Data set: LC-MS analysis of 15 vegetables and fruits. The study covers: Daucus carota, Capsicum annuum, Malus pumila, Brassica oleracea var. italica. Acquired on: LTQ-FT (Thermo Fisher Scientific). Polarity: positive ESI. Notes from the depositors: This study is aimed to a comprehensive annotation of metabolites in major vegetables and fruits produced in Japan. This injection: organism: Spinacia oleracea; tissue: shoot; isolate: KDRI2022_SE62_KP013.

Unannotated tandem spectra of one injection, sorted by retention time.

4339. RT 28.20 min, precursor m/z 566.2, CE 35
MZ: 177.0,268.9,335.1,353.1,412.5,426.9,444.9,477.9,491.2,496.9,530.3,547.3,548.4,549.3
rel. int.: 1000,466,171,937,47,301,200,44,51,44,56,73,100,309

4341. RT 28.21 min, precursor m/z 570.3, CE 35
MZ: 197.0,227.1,358.0,374.2,423.2,456.3,471.3,518.7,523.8,532.6,552.1,553.0,558.4,561.3
rel. int.: 80,86,79,649,229,44,1000,31,113,35,285,36,36,51

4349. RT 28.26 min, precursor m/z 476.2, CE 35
MZ: 216.1,363.2,458.2
rel. int.: 31,1000,21

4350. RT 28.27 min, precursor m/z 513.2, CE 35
MZ: 213.1,265.0,283.1,301.0,365.9,384.0,394.0,469.1,477.1,495.2
rel. int.: 28,21,86,38,25,85,345,24,101,1000

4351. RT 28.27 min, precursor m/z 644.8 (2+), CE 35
MZ: 308.1,554.4,563.5,607.6,613.1,616.3,618.2,622.1,626.6,627.3,630.8,631.4,635.8,636.4
rel. int.: 38,42,36,42,42,43,49,179,374,249,266,170,1000,556

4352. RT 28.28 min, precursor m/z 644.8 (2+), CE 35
MZ: 554.3,598.4,607.4,616.2,618.0,618.9,622.0,622.9,627.0,627.8,630.9,631.8,635.8,636.5
rel. int.: 35,38,45,41,39,29,174,33,362,85,471,43,1000,714

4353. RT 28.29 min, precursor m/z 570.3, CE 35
MZ: 197.0,227.0,259.1,358.2,374.2,423.2,441.1,456.2,471.2,551.6,552.3
rel. int.: 54,126,39,34,528,181,23,41,1000,26,159

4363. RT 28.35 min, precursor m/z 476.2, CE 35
MZ: 216.1,363.2,458.1
rel. int.: 36,1000,28

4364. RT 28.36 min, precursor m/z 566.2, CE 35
MZ: 176.9,268.8,335.1,353.1,427.1,437.2,444.8,486.3,531.3,547.3,548.3,549.3,556.2
rel. int.: 767,449,153,1000,266,65,244,20,34,34,25,46,41

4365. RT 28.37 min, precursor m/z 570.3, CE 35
MZ: 197.0,227.1,329.7,374.1,423.2,440.9,456.2,459.0,471.3,530.9,540.3,551.6,552.4,561.0
rel. int.: 38,97,49,589,164,33,55,33,1000,42,45,35,123,50

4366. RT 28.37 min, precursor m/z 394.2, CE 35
MZ: 230.0,247.1,248.1,257.1,261.1,265.0,289.1,302.1,319.1,330.1,349.2,376.1,384.9
rel. int.: 43,45,92,20,31,882,187,412,32,1000,126,125,28

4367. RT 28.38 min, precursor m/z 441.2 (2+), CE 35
MZ: 135.9,197.0,245.2,342.2,361.1,381.0,389.7,403.7,405.0,423.3,432.2,487.7,505.0,643.2
rel. int.: 58,38,168,236,63,34,207,1000,35,65,206,36,43,230
